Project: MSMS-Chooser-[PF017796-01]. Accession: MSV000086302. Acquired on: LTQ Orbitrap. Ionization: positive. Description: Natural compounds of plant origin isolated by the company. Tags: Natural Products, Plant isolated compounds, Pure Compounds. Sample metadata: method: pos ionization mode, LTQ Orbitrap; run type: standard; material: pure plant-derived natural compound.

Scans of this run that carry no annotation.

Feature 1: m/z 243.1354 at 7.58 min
243.1350: 58
226.1087: 5
220.1193: 54
202.1086: 100
187.1006: 5
179.0928: 17
175.0978: 10
163.0982: 6
162.0902: 5
161.0820: 74
160.0860: 7
149.0830: 5
136.0880: 5
134.0715: 8
120.0558: 12
104.9135: 5
92.0053: 13
90.8946: 5

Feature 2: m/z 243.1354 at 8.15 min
243.1357: 46
220.1186: 47
216.1231: 5
203.1160: 6
202.1085: 100
179.0926: 17
175.0981: 6
163.0978: 12
161.0822: 81
148.0858: 4
134.0715: 10
120.0556: 17
107.0610: 4
56.0501: 4

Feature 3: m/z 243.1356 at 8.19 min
243.1361: 33
220.1194: 47
202.1091: 100
192.8083: 4
179.0932: 20
175.0978: 6
161.0824: 68
148.0867: 5
136.0875: 4
134.0714: 10
120.0558: 17
92.0052: 11
69.9807: 4
58.0660: 4

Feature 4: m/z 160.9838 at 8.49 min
142.9675: 18
137.9673: 14
132.9668: 12
126.0085: 13
119.9569: 14
118.0246: 19
118.0013: 20
117.0029: 70
116.0050: 10
114.9559: 9
109.0195: 36
95.0090: 95
86.0039: 100
84.9599: 26
81.0174: 11
79.0216: 13
76.9986: 16
56.9654: 13

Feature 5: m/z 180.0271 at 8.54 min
169.9625: 6
157.0107: 100
155.9750: 7
151.9519: 9
139.9872: 7
131.9738: 6
129.9787: 4
125.0106: 6
116.9717: 16
116.0051: 27
113.9637: 9
111.9680: 12
102.0910: 5
97.9913: 6
84.9601: 11
62.0190: 5
61.0112: 31
56.9653: 15
